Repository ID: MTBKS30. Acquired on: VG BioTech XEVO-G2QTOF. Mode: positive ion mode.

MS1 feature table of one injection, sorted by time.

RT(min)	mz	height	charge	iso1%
0.79	436.873	3.1e2	-	-
0.79	324.860	7.4e2	-	-
0.79	519.821	3.2e2	-	-
0.79	522.820	3.1e2	-	-
0.79	604.784	3.0e2	-	-
0.80	602.771	5.9e2	1	32
0.80	688.733	3.8e2	-	-
0.80	304.893	6.7e2	-	-
0.80	519.803	4.3e2	-	-
0.80	474.826	3.7e2	-	-
0.80	772.693	3.1e2	-	-
0.80	556.778	3.8e2	-	-
0.80	336.845	5.9e2	-	-
0.80	658.718	5.7e2	-	-
0.80	324.863	6.6e2	-	-
0.80	658.709	7.1e2	-	-
0.80	640.736	5.3e2	-	-
0.80	742.677	3.4e2	-	-
0.80	388.852	3.2e2	-	-
0.81	740.677	6.5e2	-	-
0.81	742.667	4.5e2	-	-
0.81	824.645	3.9e2	-	-
0.81	912.591	3.7e2	-	-
0.81	406.817	3.2e2	-	-
0.81	376.805	7.3e2	-	-
0.81	1030.540	3.3e2	-	-
0.81	490.772	3.2e2	-	-
0.81	276.871	7.3e2	-	-
0.81	862.606	5.0e2	-	-
0.81	714.653	3.4e2	-	-
0.81	1200.443	3.3e2	-	-
0.81	612.723	3.0e2	-	-
0.81	997.526	2.9e2	-	-
0.82	946.560	4.8e2	-	-
0.82	1039.514	4.5e2	-	-
0.82	545.734	4.1e2	-	-
0.82	948.560	4.0e2	-	-
0.82	360.833	3.7e2	-	-
0.82	696.677	3.3e2	-	-
0.82	966.548	2.9e2	-	-
0.82	610.720	7.4e2	-	-
0.82	962.525	6.9e2	-	-
0.82	710.639	4.8e2	-	-
0.82	1130.464	4.6e2	1	83
0.82	778.644	4.1e2	-	-
0.82	998.523	3.6e2	-	-
0.82	612.708	3.2e2	-	-
0.82	510.785	3.2e2	-	-
0.82	694.679	6.8e2	-	-
0.82	210.883	6.7e2	-	-
0.82	1048.490	6.1e2	-	-
0.82	1132.457	5.2e2	1	52
0.82	882.573	4.0e2	-	-
0.82	956.542	3.5e2	-	-
0.82	1300.408	3.4e2	-	-
0.82	1032.523	5.5e2	-	-
0.82	955.538	3.1e2	-	-
0.82	712.656	7.7e2	-	-
0.82	1048.510	6.0e2	-	-
0.82	488.783	5.7e2	-	-
0.82	966.527	5.4e2	-	-
0.82	1116.486	4.5e2	-	-
0.82	1216.434	4.0e2	1	52
0.82	1050.511	3.7e2	-	-
0.82	999.526	3.7e2	-	-
0.82	864.587	3.4e2	-	-
0.82	1214.442	2.9e2	-	-
0.83	1082.495	3.0e2	-	-
0.83	1286.400	2.9e2	-	-
0.83	545.742	3.9e2	-	-
0.83	573.758	7.0e2	-	-
0.83	964.511	3.6e2	-	-
0.83	630.692	3.2e2	-	-
0.83	349.892	5.5e2	-	-
0.83	601.760	4.3e2	-	-
0.83	868.540	3.8e2	-	-
0.83	555.788	3.1e2	-	-
0.83	870.540	6.0e2	-	-
0.83	303.896	5.2e2	-	-
0.83	444.789	4.8e2	-	-
0.83	237.909	4.2e2	-	-
0.83	403.834	3.6e2	-	-
0.84	452.739	5.3e2	-	-
0.84	616.663	4.6e2	-	-
0.84	784.600	4.6e2	-	-
0.84	954.508	4.4e2	-	-
0.84	516.728	4.2e2	-	-
0.84	870.552	3.4e2	-	-
0.84	196.856	7.7e2	-	-
0.84	536.695	6.9e2	-	-
0.84	618.663	4.6e2	-	-
0.84	264.848	4.3e2	-	-
0.84	563.732	4.2e2	-	-
0.84	517.806	3.3e2	-	-
0.84	952.521	3.1e2	-	-
0.84	303.899	5.8e2	-	-
0.84	642.794	4.3e2	-	-
0.84	364.781	4.1e2	-	-
0.84	518.726	3.7e2	-	-
0.84	573.740	3.7e2	-	-
0.84	264.844	6.4e2	-	-
0.84	526.670	6.0e2	-	-
0.84	561.728	7.4e2	-	-
0.84	392.906	4.9e2	-	-
0.84	438.715	4.8e2	-	-
0.84	198.851	4.3e2	-	-
0.84	366.774	4.1e2	-	-
0.84	477.756	4.0e2	-	-
0.84	479.761	4.0e2	-	-
0.84	380.877	7.4e2	-	-
0.84	284.811	6.5e2	-	-
0.84	392.912	5.8e2	-	-
0.84	553.702	4.6e2	-	-
0.84	419.937	4.4e2	-	-
0.84	266.841	3.8e2	-	-
0.84	551.709	3.6e2	-	-
0.84	634.773	3.0e2	-	-
0.85	331.873	4.1e2	-	-
0.85	339.853	3.4e2	-	-
0.85	311.838	6.1e2	-	-
0.85	165.967	6.1e2	-	-
0.85	514.641	6.1e2	-	-
0.85	301.815	4.2e2	-	-
0.85	440.719	3.9e2	-	-
0.85	504.612	3.9e2	-	-
0.85	213.076	6.0e2	-	-
0.85	299.814	5.0e2	-	-
0.85	365.988	4.9e2	-	-
0.85	116.890	3.5e2	-	-
0.85	346.718	3.0e2	-	-
0.85	213.072	6.2e2	-	-
0.85	264.751	3.9e2	-	-
0.85	298.914	6.3e2	-	-
0.85	334.694	6.2e2	-	-
0.85	444.782	4.8e2	-	-
0.85	168.006	4.3e2	-	-
0.85	520.721	3.1e2	-	-
0.85	448.784	3.0e2	-	-
0.86	323.839	6.2e2	-	-
0.86	176.092	5.7e2	-	-
0.86	397.780	4.3e2	-	-
0.86	374.853	4.2e2	-	-
0.86	446.787	4.0e2	-	-
0.86	634.414	3.1e2	-	-
0.86	298.927	3.0e2	-	-
0.86	207.014	6.4e2	-	-
0.86	338.688	6.2e2	-	-
0.86	106.051	6.1e2	-	-
0.86	133.059	4.6e2	-	-
0.86	148.079	7.3e2	-	-
0.86	116.033	4.7e2	-	-
0.86	184.075	3.4e2	-	-
0.86	408.016	3.0e2	-	-
0.86	337.859	6.3e2	-	-
0.86	214.846	4.4e2	-	-
0.86	393.980	6.7e2	1	37
0.86	106.049	5.3e2	-	-
0.86	279.044	3.5e2	-	-
0.86	304.150	3.5e2	-	-
0.86	383.844	2.9e2	-	-
0.87	397.849	3.4e2	-	-
0.87	446.936	3.3e2	-	-
0.87	432.916	3.3e2	-	-
0.87	184.072	4.9e2	-	-
0.88	298.992	4.5e2	-	-
0.88	149.064	7.9e2	1	19
0.88	104.070	3.3e2	-	-
0.88	399.146	3.1e2	-	-
0.88	252.012	5.3e2	-	-
0.88	132.112	3.5e2	-	-
0.88	186.015	3.5e2	-	-
0.89	279.046	3.5e2	-	-
0.89	115.086	7.3e2	-	-
0.89	249.039	4.2e2	-	-
0.89	113.071	6.8e2	-	-
0.89	252.015	4.9e2	-	-
0.90	223.965	3.1e2	-	-
0.90	247.057	3.6e2	-	-
0.90	203.149	3.3e2	-	-
0.91	298.995	3.8e2	-	-
0.91	127.041	3.7e2	-	-
0.91	128.953	3.2e2	-	-
0.91	212.847	4.0e2	-	-
0.92	357.248	4.3e2	-	-
0.92	113.073	2.9e2	-	-
0.92	212.853	4.1e2	-	-
0.92	158.959	4.8e2	-	-
0.92	249.036	3.7e2	-	-
0.92	130.968	3.2e2	-	-
0.92	175.121	2.9e2	-	-
0.92	202.950	2.9e2	-	-
0.92	517.013	5.3e2	-	-
0.93	490.170	5.9e2	-	-
0.93	203.049	6.3e2	-	-
0.93	263.017	4.8e2	-	-
0.93	458.181	5.0e2	-	-
0.93	323.074	7.5e2	-	-
0.93	276.118	7.0e2	-	-
0.93	517.007	4.2e2	-	-
0.93	157.049	7.5e2	-	-
